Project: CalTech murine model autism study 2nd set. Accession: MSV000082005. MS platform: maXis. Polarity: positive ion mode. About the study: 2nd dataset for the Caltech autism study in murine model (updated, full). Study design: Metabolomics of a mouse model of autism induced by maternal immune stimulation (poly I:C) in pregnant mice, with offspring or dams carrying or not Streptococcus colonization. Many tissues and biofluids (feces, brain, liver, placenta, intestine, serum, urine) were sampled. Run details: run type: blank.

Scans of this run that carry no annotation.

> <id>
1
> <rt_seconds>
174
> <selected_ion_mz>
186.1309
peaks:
75.027 <4.55%>
84.962 <3.26%>
127.093 <10.44%>
145.107 <7.19%>
163.116 <100.00%>
164.117 <7.19%>
181.087 <3.93%>
181.125 <56.79%>
182.127 <3.83%>
186.130 <60.06%>
END

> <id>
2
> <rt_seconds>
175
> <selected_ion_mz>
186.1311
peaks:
75.025 <4.78%>
79.020 <4.90%>
127.094 <6.30%>
145.105 <15.52%>
163.116 <100.00%>
164.117 <17.90%>
181.126 <70.46%>
182.128 <10.96%>
186.131 <65.23%>
END

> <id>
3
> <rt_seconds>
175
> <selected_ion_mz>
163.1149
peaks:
79.020 <18.79%>
84.956 <11.41%>
101.097 <20.13%>
118.998 <15.44%>
129.030 <16.11%>
135.006 <14.77%>
137.058 <58.40%>
138.051 <22.14%>
139.983 <11.41%>
140.060 <56.40%>
145.102 <27.51%>
149.067 <100.00%>
151.064 <33.54%>
152.983 <11.41%>
160.063 <8.06%>
163.114 <57.71%>
END

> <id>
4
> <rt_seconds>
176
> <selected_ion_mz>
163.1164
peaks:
88.033 <10.31%>
93.037 <10.31%>
105.033 <9.86%>
107.055 <11.21%>
122.019 <10.76%>
128.052 <39.45%>
131.046 <9.42%>
131.978 <19.73%>
132.144 <13.90%>
136.846 <16.14%>
137.056 <42.16%>
140.061 <19.73%>
142.007 <14.79%>
145.075 <9.86%>
145.105 <9.86%>
149.060 <22.42%>
150.061 <13.45%>
151.068 <33.18%>
151.971 <10.76%>
160.074 <89.70%>
161.088 <14.79%>
163.118 <100.00%>
END

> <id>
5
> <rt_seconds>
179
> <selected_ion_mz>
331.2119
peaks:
121.011 <4.75%>
139.061 <4.75%>
149.063 <7.20%>
153.004 <13.98%>
154.996 <5.04%>
158.055 <5.76%>
171.014 <19.17%>
173.015 <6.05%>
174.979 <4.18%>
178.947 <4.32%>
186.987 <4.03%>
223.111 <4.90%>
231.091 <4.75%>
239.112 <12.10%>
240.078 <4.47%>
260.101 <5.19%>
289.192 <4.61%>
295.176 <5.91%>
307.214 <14.99%>
308.206 <11.67%>
329.192 <14.27%>
331.208 <100.00%>
END

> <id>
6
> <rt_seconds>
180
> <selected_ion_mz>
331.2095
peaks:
81.037 <4.42%>
99.033 <5.40%>
127.077 <5.08%>
137.009 <5.24%>
137.056 <5.89%>
149.058 <36.01%>
150.067 <6.38%>
153.005 <5.08%>
155.019 <15.22%>
170.983 <5.40%>
171.013 <32.25%>
172.013 <8.02%>
255.101 <4.75%>
273.099 <4.58%>
273.179 <5.56%>
283.038 <4.75%>
283.068 <5.40%>
288.170 <4.58%>
296.184 <4.58%>
307.213 <15.38%>
329.191 <5.24%>
331.210 <100.00%>
END

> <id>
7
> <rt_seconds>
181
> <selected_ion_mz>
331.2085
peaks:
121.106 <9.42%>
146.081 <11.04%>
149.062 <37.01%>
155.021 <20.46%>
171.016 <44.80%>
171.086 <8.76%>
180.035 <9.09%>
182.091 <12.01%>
214.011 <9.74%>
223.121 <13.31%>
233.126 <16.24%>
248.104 <9.42%>
251.019 <12.01%>
251.094 <10.71%>
264.018 <12.99%>
280.091 <9.09%>
286.085 <9.09%>
307.212 <43.19%>
308.210 <22.08%>
329.193 <15.59%>
329.241 <17.21%>
331.209 <100.00%>
END

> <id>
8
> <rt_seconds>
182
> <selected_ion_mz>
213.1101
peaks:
84.961 <4.98%>
110.974 <5.21%>
125.985 <9.48%>
135.088 <7.82%>
137.038 <6.16%>
138.170 <6.40%>
139.112 <3.32%>
143.997 <6.16%>
149.943 <5.69%>
151.147 <5.69%>
152.934 <6.16%>
158.041 <6.40%>
159.049 <12.32%>
159.078 <5.45%>
190.981 <4.27%>
195.134 <11.14%>
200.005 <11.38%>
200.055 <7.82%>
200.099 <9.95%>
201.041 <9.00%>
201.096 <13.27%>
213.111 <100.00%>
END

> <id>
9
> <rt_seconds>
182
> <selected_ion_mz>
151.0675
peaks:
88.044 <36.21%>
89.064 <58.64%>
95.011 <50.00%>
97.031 <67.24%>
122.006 <46.56%>
128.014 <22.41%>
128.052 <100.00%>
135.065 <37.94%>
138.112 <48.27%>
140.066 <62.06%>
149.059 <58.64%>
151.070 <72.41%>
END

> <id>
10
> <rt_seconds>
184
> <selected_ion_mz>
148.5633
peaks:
97.064 <56.25%>
102.088 <74.96%>
105.036 <96.81%>
119.001 <78.10%>
120.023 <100.00%>
121.030 <65.60%>
131.110 <71.85%>
132.892 <37.48%>
END

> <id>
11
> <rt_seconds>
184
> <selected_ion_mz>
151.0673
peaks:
86.006 <38.99%>
127.003 <37.28%>
128.022 <100.00%>
128.990 <35.60%>
135.100 <47.46%>
137.055 <50.83%>
140.064 <55.91%>
143.144 <40.67%>
146.029 <54.25%>
149.066 <86.43%>
END

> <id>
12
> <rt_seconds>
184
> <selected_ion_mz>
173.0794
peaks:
82.027 <11.95%>
99.047 <7.97%>
99.079 <8.76%>
118.918 <17.13%>
130.119 <9.96%>
140.019 <11.16%>
143.996 <7.57%>
148.021 <9.16%>
150.014 <38.65%>
151.019 <20.32%>
154.131 <10.75%>
160.985 <9.96%>
165.993 <9.56%>
170.062 <17.93%>
171.027 <11.16%>
173.080 <100.00%>
END

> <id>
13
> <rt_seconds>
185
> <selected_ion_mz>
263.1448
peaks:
111.117 <6.06%>
116.005 <6.71%>
124.005 <7.57%>
125.010 <14.50%>
127.998 <7.79%>
133.004 <6.93%>
148.948 <7.57%>
158.050 <25.76%>
159.057 <7.79%>
162.972 <6.49%>
165.012 <6.49%>
167.054 <23.80%>
178.128 <7.36%>
191.096 <11.04%>
191.237 <7.57%>
199.092 <35.72%>
200.101 <100.00%>
209.087 <6.93%>
221.106 <8.87%>
241.169 <6.93%>
244.138 <9.95%>
255.095 <8.87%>
END

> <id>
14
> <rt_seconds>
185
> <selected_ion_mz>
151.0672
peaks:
88.013 <40.29%>
89.058 <43.07%>
98.015 <50.00%>
98.062 <58.36%>
101.028 <26.39%>
116.133 <22.22%>
116.970 <23.61%>
122.010 <30.56%>
127.909 <22.22%>
128.049 <41.67%>
128.138 <26.39%>
128.987 <37.51%>
131.159 <52.78%>
132.900 <20.83%>
135.099 <51.40%>
137.057 <100.00%>
142.063 <36.11%>
149.024 <26.39%>
149.043 <50.00%>
149.064 <43.07%>
END

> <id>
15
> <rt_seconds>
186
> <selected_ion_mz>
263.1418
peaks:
77.005 <19.17%>
116.003 <21.95%>
124.002 <21.95%>
128.005 <11.15%>
132.998 <13.59%>
138.103 <10.80%>
149.011 <10.46%>
156.999 <17.42%>
158.053 <21.61%>
158.929 <10.80%>
166.048 <11.50%>
167.060 <25.10%>
190.083 <12.55%>
199.097 <19.51%>
200.049 <14.98%>
200.099 <100.00%>
201.105 <12.89%>
221.090 <11.15%>
230.087 <11.15%>
241.094 <46.00%>
245.122 <15.67%>
256.091 <13.94%>
END

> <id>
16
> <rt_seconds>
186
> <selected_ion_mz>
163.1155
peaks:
75.026 <10.24%>
76.998 <20.00%>
88.022 <16.59%>
99.043 <10.73%>
107.072 <10.24%>
108.022 <12.68%>
116.999 <17.57%>
118.031 <19.51%>
123.014 <13.17%>
127.092 <10.24%>
137.057 <71.24%>
140.061 <27.81%>
141.920 <10.24%>
149.062 <26.34%>
151.065 <36.60%>
160.071 <21.46%>
163.114 <100.00%>
END

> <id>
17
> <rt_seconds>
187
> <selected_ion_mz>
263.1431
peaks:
85.063 <5.37%>
116.007 <9.39%>
118.034 <5.37%>
132.959 <6.71%>
138.985 <10.24%>
146.024 <5.54%>
158.036 <5.70%>
158.057 <10.74%>
163.011 <5.37%>
167.060 <8.06%>
172.989 <6.38%>
180.964 <5.54%>
189.014 <4.86%>
191.096 <15.44%>
195.054 <4.70%>
199.093 <18.63%>
200.100 <100.00%>
201.095 <13.09%>
209.099 <9.06%>
241.099 <11.41%>
251.101 <6.54%>
255.124 <4.86%>
END

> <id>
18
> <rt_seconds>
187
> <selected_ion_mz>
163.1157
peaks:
75.025 <18.10%>
91.053 <17.24%>
93.039 <15.52%>
103.045 <28.44%>
109.023 <18.97%>
121.009 <11.21%>
128.052 <25.85%>
137.053 <28.44%>
140.063 <27.59%>
140.167 <29.32%>
145.109 <14.66%>
146.055 <31.03%>
149.031 <29.32%>
149.063 <25.00%>
151.064 <78.47%>
152.988 <21.56%>
160.073 <79.30%>
163.113 <100.00%>
END

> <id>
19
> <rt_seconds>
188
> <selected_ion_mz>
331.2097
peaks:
137.096 <1.85%>
139.082 <1.40%>
141.080 <1.44%>
149.057 <10.19%>
153.005 <2.10%>
155.022 <3.08%>
171.014 <5.34%>
172.019 <1.44%>
223.115 <2.92%>
225.121 <2.75%>
237.086 <1.93%>
239.114 <2.88%>
251.101 <1.52%>
307.213 <12.24%>
308.214 <5.96%>
309.212 <1.48%>
310.202 <1.81%>
310.716 <1.52%>
329.160 <4.44%>
329.194 <11.75%>
329.238 <2.67%>
331.209 <100.00%>
END

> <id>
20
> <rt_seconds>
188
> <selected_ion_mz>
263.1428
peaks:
113.066 <12.32%>
116.970 <8.31%>
127.109 <8.31%>
154.983 <8.31%>
157.047 <20.35%>
158.052 <23.78%>
167.054 <21.78%>
168.068 <12.61%>
182.098 <16.04%>
186.993 <10.03%>
191.096 <9.74%>
199.092 <20.06%>
200.100 <100.00%>
201.101 <15.48%>
202.133 <9.74%>
209.106 <19.20%>
213.112 <9.74%>
229.128 <9.74%>
241.084 <8.88%>
247.240 <10.60%>
254.075 <9.74%>
263.146 <32.67%>
END

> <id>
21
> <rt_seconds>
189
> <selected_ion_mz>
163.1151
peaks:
75.027 <16.97%>
91.052 <18.18%>
93.032 <13.94%>
96.023 <18.18%>
100.934 <12.12%>
105.031 <13.33%>
123.057 <11.52%>
128.054 <55.18%>
130.034 <13.33%>
134.013 <11.52%>
135.007 <12.12%>
137.053 <15.76%>
141.023 <13.33%>
141.060 <26.05%>
145.102 <12.73%>
145.150 <18.79%>
149.060 <17.58%>
150.059 <21.81%>
151.066 <63.04%>
151.086 <27.88%>
160.074 <57.57%>
163.116 <100.00%>
END

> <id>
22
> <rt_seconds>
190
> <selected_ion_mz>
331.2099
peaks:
83.025 <0.91%>
91.054 <0.91%>
137.005 <1.05%>
138.180 <1.31%>
149.059 <8.83%>
153.003 <1.23%>
171.012 <4.94%>
172.014 <1.46%>
223.117 <2.04%>
226.053 <0.81%>
239.123 <0.84%>
259.299 <1.33%>
266.173 <0.94%>
283.094 <1.15%>
307.212 <10.14%>
308.214 <1.07%>
309.215 <1.62%>
310.703 <0.86%>
317.058 <0.94%>
327.116 <0.89%>
329.194 <12.10%>
331.210 <100.00%>
END

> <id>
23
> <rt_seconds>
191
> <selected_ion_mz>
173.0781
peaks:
84.962 <10.05%>
109.085 <12.33%>
119.004 <13.24%>
125.056 <10.96%>
125.940 <7.76%>
131.053 <10.05%>
131.928 <5.02%>
133.051 <11.41%>
135.079 <11.41%>
150.012 <57.08%>
155.110 <20.54%>
158.065 <10.96%>
161.007 <16.44%>
167.943 <16.44%>
168.024 <11.87%>
171.054 <14.61%>
173.077 <100.00%>
END

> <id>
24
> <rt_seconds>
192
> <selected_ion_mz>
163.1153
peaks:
93.037 <9.24%>
101.097 <10.93%>
105.034 <12.61%>
111.042 <11.35%>
113.960 <6.72%>
116.997 <10.93%>
118.011 <10.08%>
118.022 <10.08%>
127.035 <10.93%>
127.084 <4.62%>
134.982 <19.32%>
137.055 <11.35%>
138.053 <12.61%>
139.986 <7.98%>
140.059 <13.02%>
140.984 <10.93%>
148.063 <15.12%>
149.063 <52.10%>
151.065 <53.76%>
160.074 <63.04%>
161.065 <5.04%>
163.115 <100.00%>
END

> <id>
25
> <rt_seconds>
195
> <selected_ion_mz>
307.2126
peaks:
83.021 <2.76%>
84.014 <3.11%>
109.063 <2.41%>
137.010 <7.15%>
139.023 <2.34%>
153.002 <13.10%>
154.003 <2.55%>
155.019 <18.19%>
156.018 <2.34%>
171.014 <35.96%>
172.011 <5.80%>
213.991 <2.48%>
223.117 <25.68%>
224.117 <3.47%>
225.118 <2.55%>
237.087 <2.90%>
239.113 <15.71%>
289.203 <5.66%>
289.275 <3.19%>
305.147 <3.82%>
305.198 <5.73%>
307.212 <100.00%>
END

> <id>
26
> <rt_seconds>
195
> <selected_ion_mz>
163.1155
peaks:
80.942 <8.30%>
85.099 <9.81%>
91.058 <9.06%>
93.037 <15.47%>
95.009 <23.40%>
98.010 <9.81%>
107.020 <20.00%>
107.054 <7.55%>
115.023 <7.55%>
118.016 <10.94%>
128.051 <16.22%>
129.048 <10.94%>
137.056 <84.52%>
138.050 <9.81%>
143.903 <10.57%>
145.107 <12.45%>
148.058 <9.81%>
149.065 <100.00%>
151.072 <17.36%>
152.066 <26.78%>
159.994 <8.30%>
160.072 <12.83%>
END

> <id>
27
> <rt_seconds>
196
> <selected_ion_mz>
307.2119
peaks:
107.067 <5.16%>
121.013 <11.67%>
137.010 <19.04%>
143.042 <3.35%>
153.003 <14.49%>
155.017 <13.34%>
171.015 <62.26%>
172.015 <4.29%>
173.014 <2.88%>
195.162 <2.62%>
221.119 <2.82%>
223.118 <19.65%>
224.111 <3.15%>
225.116 <3.96%>
227.106 <3.35%>
237.081 <3.35%>
239.113 <14.28%>
240.112 <4.76%>
271.177 <2.68%>
273.177 <3.22%>
289.205 <3.02%>
307.212 <100.00%>
END

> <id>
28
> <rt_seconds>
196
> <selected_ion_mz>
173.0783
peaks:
89.010 <6.41%>
96.086 <10.58%>
107.018 <13.78%>
131.049 <3.85%>
149.941 <12.82%>
150.014 <50.34%>
150.041 <8.65%>
154.132 <11.54%>
155.071 <5.45%>
158.117 <6.09%>
162.824 <4.17%>
168.950 <5.13%>
173.079 <100.00%>
END

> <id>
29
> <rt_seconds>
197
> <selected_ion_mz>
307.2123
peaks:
121.013 <8.01%>
137.009 <24.35%>
138.009 <3.50%>
139.026 <4.00%>
153.001 <9.92%>
154.005 <3.75%>
155.019 <21.85%>
171.013 <50.20%>
172.014 <7.42%>
189.025 <4.00%>
200.097 <5.34%>
219.074 <4.17%>
223.117 <17.93%>
224.119 <9.92%>
227.107 <3.59%>
228.114 <3.59%>
234.116 <3.59%>
239.112 <11.93%>
289.275 <3.59%>
304.118 <3.92%>
305.200 <3.59%>
307.211 <100.00%>
END

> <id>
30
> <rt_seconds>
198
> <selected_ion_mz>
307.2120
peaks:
121.015 <5.35%>
125.022 <2.54%>
137.009 <14.81%>
138.063 <2.28%>
138.985 <2.09%>
139.025 <7.57%>
153.004 <13.44%>
155.022 <3.20%>
166.052 <3.26%>
171.014 <55.52%>
172.016 <4.70%>
173.019 <2.94%>
223.116 <14.48%>
224.123 <3.33%>
225.066 <2.09%>
227.092 <2.54%>
239.113 <10.37%>
240.118 <2.94%>
290.354 <3.07%>
291.197 <2.74%>
305.136 <3.07%>
307.212 <100.00%>
END

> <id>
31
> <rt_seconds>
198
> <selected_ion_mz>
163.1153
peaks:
75.023 <11.60%>
84.960 <16.58%>
99.060 <13.81%>
107.015 <17.68%>
111.041 <11.60%>
119.041 <18.79%>
122.055 <23.75%>
127.099 <18.79%>
128.048 <18.24%>
137.043 <15.47%>
137.056 <18.24%>
139.081 <13.81%>
140.061 <35.35%>
142.065 <21.00%>
149.067 <67.97%>
151.063 <29.83%>
152.988 <18.24%>
157.000 <12.71%>
159.007 <17.13%>
160.072 <29.83%>
161.064 <17.68%>
163.117 <100.00%>
END

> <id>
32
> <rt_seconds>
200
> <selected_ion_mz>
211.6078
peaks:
95.091 <10.08%>
113.035 <16.81%>
119.088 <10.93%>
125.989 <13.87%>
140.020 <21.85%>
149.938 <11.77%>
155.017 <11.35%>
162.010 <23.11%>
166.002 <14.28%>
183.057 <12.18%>
188.133 <13.44%>
189.125 <18.48%>
192.130 <14.28%>
194.049 <17.65%>
195.136 <41.60%>
199.087 <10.50%>
200.099 <100.00%>
201.053 <14.71%>
201.104 <19.32%>
203.023 <11.77%>
207.052 <14.28%>
209.106 <10.93%>
END

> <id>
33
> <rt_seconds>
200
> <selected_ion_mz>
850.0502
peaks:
86.095 <6.59%>
141.101 <4.94%>
145.057 <5.93%>
208.967 <6.26%>
314.946 <5.60%>
340.925 <5.27%>
363.707 <5.76%>
441.233 <4.94%>
446.933 <5.44%>
556.690 <4.94%>
563.974 <6.76%>
627.746 <4.78%>
656.967 <7.75%>
675.986 <9.23%>
678.737 <4.94%>
685.187 <5.11%>
696.890 <6.43%>
807.997 <100.00%>
808.999 <19.27%>
843.592 <8.73%>
846.714 <5.76%>
850.047 <50.39%>
END

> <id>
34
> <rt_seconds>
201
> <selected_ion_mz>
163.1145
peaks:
75.025 <12.82%>
86.002 <31.86%>
94.038 <11.35%>
95.007 <10.99%>
97.992 <12.08%>
100.954 <9.89%>
107.073 <6.59%>
122.082 <9.52%>
124.072 <10.25%>
127.093 <9.89%>
128.059 <17.94%>
137.060 <32.23%>
140.057 <10.62%>
143.993 <11.72%>
144.992 <8.42%>
145.065 <10.25%>
149.065 <63.72%>
151.061 <8.42%>
152.061 <14.28%>
157.030 <9.16%>
160.069 <70.31%>
163.113 <100.00%>
END

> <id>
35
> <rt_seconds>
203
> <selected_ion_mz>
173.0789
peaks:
84.960 <10.53%>
96.089 <10.53%>
98.012 <12.15%>
102.951 <14.17%>
102.971 <10.93%>
120.088 <10.53%>
122.019 <19.03%>
132.001 <12.15%>
133.004 <10.53%>
137.135 <6.07%>
144.974 <11.33%>
148.985 <9.72%>
149.987 <8.50%>
150.018 <19.43%>
150.970 <8.91%>
151.020 <10.93%>
152.084 <13.77%>
155.097 <10.93%>
164.028 <8.10%>
170.992 <10.93%>
171.070 <10.93%>
173.081 <100.00%>
END

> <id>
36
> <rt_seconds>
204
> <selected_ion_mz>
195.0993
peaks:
109.101 <52.38%>
125.009 <83.32%>
131.050 <69.05%>
134.091 <54.79%>
135.011 <76.22%>
135.047 <100.00%>
135.116 <33.35%>
136.049 <69.05%>
136.930 <26.19%>
149.096 <50.00%>
152.129 <61.89%>
153.037 <47.62%>
155.007 <52.38%>
167.024 <69.05%>
170.966 <50.00%>
173.086 <95.24%>
174.162 <26.19%>
177.127 <66.71%>
185.131 <78.57%>
189.044 <61.89%>
190.966 <54.79%>
195.097 <78.57%>
END

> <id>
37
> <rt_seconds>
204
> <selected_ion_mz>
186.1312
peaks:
75.026 <8.07%>
93.036 <7.40%>
107.052 <5.49%>
121.067 <3.10%>
127.094 <4.57%>
145.105 <12.72%>
163.116 <100.00%>
164.059 <3.54%>
164.117 <12.84%>
181.126 <46.61%>
182.124 <7.40%>
186.132 <65.04%>
END

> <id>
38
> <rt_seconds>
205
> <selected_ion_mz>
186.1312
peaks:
75.026 <4.68%>
89.043 <4.32%>
93.036 <4.89%>
117.073 <3.19%>
127.094 <8.59%>
145.104 <16.14%>
163.115 <100.00%>
164.116 <8.47%>
181.125 <80.27%>
182.131 <10.44%>
186.131 <70.65%>
END

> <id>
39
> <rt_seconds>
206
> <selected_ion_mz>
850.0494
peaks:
245.936 <6.82%>
260.264 <4.32%>
293.892 <6.96%>
305.074 <5.29%>
323.206 <4.32%>
436.963 <5.43%>
593.155 <6.68%>
675.981 <6.27%>
693.986 <4.32%>
757.340 <4.87%>
760.625 <6.82%>
808.001 <100.00%>
808.522 <4.32%>
809.009 <39.55%>
810.483 <5.15%>
818.335 <4.74%>
819.183 <4.60%>
827.065 <4.74%>
845.860 <4.46%>
846.457 <4.87%>
847.989 <6.54%>
850.041 <26.05%>
END

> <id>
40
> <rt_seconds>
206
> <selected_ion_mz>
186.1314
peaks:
75.026 <4.42%>
95.016 <3.83%>
127.094 <8.81%>
145.105 <13.02%>
163.115 <100.00%>
164.116 <10.29%>
181.126 <57.67%>
182.127 <6.20%>
186.131 <65.09%>
END

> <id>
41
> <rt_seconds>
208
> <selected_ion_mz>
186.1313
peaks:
75.026 <11.18%>
89.041 <3.01%>
93.036 <5.20%>
107.054 <3.96%>
127.093 <6.63%>
145.104 <11.64%>
146.107 <3.07%>
163.115 <100.00%>
164.060 <3.59%>
164.119 <14.09%>
181.126 <64.60%>
182.130 <4.94%>
183.132 <3.40%>
186.131 <81.49%>
END

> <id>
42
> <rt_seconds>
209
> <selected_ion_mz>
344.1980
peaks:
149.051 <5.41%>
157.044 <5.78%>
158.052 <6.34%>
163.077 <8.40%>
167.048 <5.78%>
191.096 <11.19%>
200.100 <100.00%>
201.094 <12.13%>
209.106 <9.89%>
219.091 <7.84%>
230.090 <5.60%>
263.067 <6.53%>
263.141 <63.82%>
264.142 <8.40%>
264.843 <5.97%>
272.145 <14.73%>
276.995 <5.60%>
286.178 <5.41%>
287.053 <6.16%>
290.178 <5.41%>
301.136 <15.30%>
301.206 <7.28%>
END

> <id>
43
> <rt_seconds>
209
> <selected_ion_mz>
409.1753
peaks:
113.961 <11.79%>
161.034 <11.79%>
182.968 <10.71%>
209.052 <12.50%>
213.084 <13.93%>
214.976 <11.79%>
220.010 <10.71%>
255.105 <11.79%>
257.090 <16.78%>
265.077 <59.62%>
265.226 <13.57%>
266.077 <10.71%>
269.137 <10.36%>
280.013 <10.71%>
283.092 <100.00%>
318.109 <13.22%>
331.044 <10.71%>
331.958 <11.07%>
354.225 <14.28%>
359.284 <11.43%>
361.879 <13.93%>
407.167 <16.08%>
END

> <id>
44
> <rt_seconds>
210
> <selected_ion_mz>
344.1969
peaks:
83.049 <8.28%>
116.004 <12.52%>
117.038 <8.04%>
158.052 <34.03%>
163.078 <10.40%>
167.065 <12.29%>
181.117 <8.51%>
185.098 <25.05%>
191.097 <13.48%>
200.100 <100.00%>
209.106 <22.46%>
217.915 <10.64%>
235.968 <10.88%>
254.133 <8.75%>
263.142 <99.76%>
263.808 <10.88%>
264.144 <12.05%>
272.146 <11.58%>
277.210 <8.28%>
291.170 <8.28%>
301.134 <8.98%>
309.209 <17.02%>
END

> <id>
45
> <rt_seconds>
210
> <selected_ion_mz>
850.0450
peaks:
237.085 <3.63%>
245.947 <6.21%>
319.934 <4.92%>
391.227 <3.86%>
400.161 <3.86%>
471.971 <6.32%>
482.012 <3.63%>
519.216 <3.98%>
524.586 <3.86%>
543.005 <3.98%>
655.992 <5.50%>
675.995 <10.89%>
690.981 <3.63%>
695.384 <3.98%>
698.029 <3.98%>
773.046 <3.75%>
808.000 <100.00%>
809.006 <9.48%>
835.540 <5.04%>
840.235 <3.98%>
847.017 <3.86%>
850.044 <50.34%>
END

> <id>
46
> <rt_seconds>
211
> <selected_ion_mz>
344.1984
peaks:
158.056 <16.58%>
166.059 <7.37%>
185.096 <24.12%>
190.967 <6.26%>
191.086 <6.08%>
200.099 <100.00%>
200.167 <5.89%>
201.100 <5.71%>
207.167 <5.89%>
209.100 <16.76%>
219.075 <6.26%>
235.965 <7.00%>
255.092 <10.31%>
263.144 <63.92%>
263.255 <5.89%>
264.145 <34.08%>
272.146 <27.81%>
301.144 <12.34%>
302.145 <7.73%>
303.919 <8.11%>
309.206 <6.45%>
323.096 <7.37%>
END

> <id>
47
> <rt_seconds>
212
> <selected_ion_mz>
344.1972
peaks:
111.059 <9.74%>
145.066 <9.29%>
158.051 <6.86%>
163.077 <14.60%>
173.048 <6.86%>
182.086 <7.97%>
191.094 <7.75%>
200.101 <100.00%>
201.088 <20.80%>
209.099 <13.50%>
231.111 <7.75%>
236.983 <7.30%>
261.112 <10.62%>
263.143 <83.84%>
264.144 <20.13%>
272.149 <16.37%>
285.232 <7.30%>
301.132 <10.40%>
306.101 <7.30%>
309.206 <11.94%>
326.042 <8.18%>
341.162 <7.08%>
END

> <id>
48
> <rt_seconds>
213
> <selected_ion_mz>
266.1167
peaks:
145.053 <15.08%>
168.056 <10.30%>
174.970 <10.66%>
174.996 <10.66%>
178.227 <11.77%>
180.031 <11.40%>
190.959 <10.66%>
193.009 <15.08%>
195.099 <19.12%>
195.979 <19.48%>
201.097 <26.83%>
202.103 <24.63%>
204.099 <12.87%>
206.957 <11.77%>
241.137 <11.40%>
242.085 <11.77%>
243.100 <16.91%>
247.010 <12.87%>
249.112 <12.87%>
256.812 <11.03%>
264.142 <19.85%>
266.119 <100.00%>
END

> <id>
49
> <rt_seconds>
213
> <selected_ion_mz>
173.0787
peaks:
79.021 <6.17%>
99.080 <10.71%>
100.986 <8.76%>
102.943 <8.12%>
111.049 <10.39%>
112.076 <8.76%>
119.038 <11.04%>
132.044 <6.49%>
137.037 <14.93%>
141.012 <12.66%>
143.007 <14.28%>
143.154 <5.52%>
149.062 <10.39%>
149.939 <5.84%>
150.013 <51.32%>
151.073 <10.71%>
173.076 <100.00%>
END

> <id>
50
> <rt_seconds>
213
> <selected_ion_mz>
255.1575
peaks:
95.086 <10.04%>
100.078 <12.85%>
129.011 <10.04%>
138.022 <19.68%>
151.074 <10.85%>
157.099 <11.24%>
165.974 <10.04%>
168.075 <13.26%>
179.136 <11.24%>
188.007 <15.26%>
192.084 <13.26%>
201.128 <10.44%>
214.103 <12.45%>
220.049 <11.24%>
222.116 <18.87%>
231.092 <10.44%>
233.047 <11.24%>
234.137 <12.45%>
235.173 <10.04%>
237.147 <18.47%>
242.109 <12.05%>
255.158 <100.00%>
END

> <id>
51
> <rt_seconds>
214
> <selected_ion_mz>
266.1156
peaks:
119.132 <8.93%>
122.988 <8.33%>
133.087 <7.74%>
156.988 <9.82%>
163.030 <10.71%>
165.070 <8.04%>
175.001 <14.59%>
193.011 <14.28%>
195.101 <12.20%>
200.102 <9.23%>
202.092 <21.42%>
210.098 <11.31%>
211.102 <9.52%>
222.033 <8.33%>
223.084 <8.93%>
227.033 <9.82%>
233.120 <13.99%>
234.092 <11.31%>
243.107 <16.37%>
255.093 <18.75%>
256.100 <11.90%>
266.114 <100.00%>
END

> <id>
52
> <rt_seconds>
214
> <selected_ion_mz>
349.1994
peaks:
85.066 <8.59%>
155.016 <13.81%>
171.013 <29.76%>
173.008 <17.48%>
176.027 <11.04%>
185.100 <54.59%>
186.096 <10.43%>
186.816 <11.35%>
199.005 <11.04%>
199.135 <9.20%>
202.093 <9.81%>
205.095 <8.89%>
216.109 <9.20%>
226.125 <8.89%>
239.115 <12.27%>
270.148 <8.89%>
307.166 <10.74%>
307.208 <25.46%>
309.204 <18.10%>
347.091 <8.89%>
347.185 <50.29%>
349.202 <100.00%>
END

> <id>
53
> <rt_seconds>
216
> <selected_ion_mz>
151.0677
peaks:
80.995 <28.56%>
107.015 <22.69%>
132.044 <31.10%>
133.004 <17.65%>
135.088 <20.17%>
135.103 <20.17%>
137.027 <28.56%>
137.056 <100.00%>
140.062 <30.25%>
146.059 <23.54%>
146.993 <22.69%>
149.064 <45.39%>
151.070 <93.26%>
END

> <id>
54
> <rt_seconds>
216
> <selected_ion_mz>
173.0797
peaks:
83.086 <3.23%>
84.048 <8.19%>
99.007 <4.74%>
108.985 <6.03%>
122.021 <9.48%>
123.016 <3.88%>
132.008 <10.78%>
132.046 <6.03%>
144.028 <6.68%>
149.926 <3.45%>
149.997 <3.88%>
150.016 <20.04%>
150.990 <5.82%>
151.019 <8.40%>
160.996 <6.25%>
167.948 <6.68%>
173.077 <100.00%>
END

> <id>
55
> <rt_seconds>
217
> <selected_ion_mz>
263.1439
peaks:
158.055 <9.65%>
171.013 <4.24%>
191.098 <3.53%>
200.100 <100.00%>
201.101 <8.83%>
230.097 <3.29%>
263.143 <36.47%>
END

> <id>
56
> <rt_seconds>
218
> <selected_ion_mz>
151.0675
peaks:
76.930 <37.16%>
90.898 <21.24%>
95.010 <26.54%>
109.100 <17.70%>
116.020 <25.66%>
117.005 <26.54%>
128.050 <56.64%>
128.145 <38.06%>
128.988 <23.01%>
137.015 <15.93%>
137.058 <100.00%>
140.052 <32.74%>
141.056 <25.66%>
149.067 <39.82%>
END

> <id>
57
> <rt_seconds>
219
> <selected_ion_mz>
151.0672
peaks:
95.008 <25.00%>
95.087 <28.00%>
105.069 <22.00%>
107.017 <31.01%>
116.971 <30.00%>
120.983 <23.00%>
122.022 <13.00%>
128.023 <17.00%>
128.049 <36.01%>
131.924 <18.01%>
135.048 <14.00%>
135.102 <20.00%>
137.055 <100.00%>
140.061 <50.98%>
145.191 <36.01%>
146.993 <31.01%>
147.031 <21.00%>
149.001 <18.99%>
149.064 <81.98%>
151.069 <33.01%>
END

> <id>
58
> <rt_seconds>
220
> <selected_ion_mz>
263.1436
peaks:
109.092 <3.37%>
149.048 <3.04%>
156.999 <5.51%>
158.054 <23.58%>
158.198 <3.29%>
167.055 <6.98%>
168.053 <3.78%>
182.079 <6.16%>
189.121 <3.78%>
191.097 <8.95%>
200.100 <100.00%>
201.099 <14.79%>
209.103 <4.85%>
214.094 <5.42%>
261.134 <4.03%>
263.145 <44.70%>
END

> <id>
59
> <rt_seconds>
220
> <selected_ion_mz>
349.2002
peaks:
110.111 <9.05%>
151.118 <11.49%>
152.024 <8.80%>
163.115 <12.23%>
171.014 <10.76%>
174.972 <9.78%>
185.098 <86.08%>
188.087 <9.29%>
200.102 <7.82%>
203.106 <18.58%>
224.111 <8.56%>
239.130 <11.49%>
269.156 <20.29%>
270.157 <9.29%>
289.091 <7.82%>
307.063 <8.07%>
307.214 <25.68%>
308.216 <8.07%>
329.062 <8.56%>
333.305 <9.05%>
347.181 <38.87%>
349.198 <100.00%>
END

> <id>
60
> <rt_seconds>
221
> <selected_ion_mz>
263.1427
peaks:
124.002 <4.07%>
125.013 <4.00%>
158.053 <11.80%>
167.056 <10.58%>
200.099 <100.00%>
201.105 <5.83%>
202.095 <4.34%>
209.104 <4.07%>
245.079 <3.05%>
263.143 <28.83%>
END
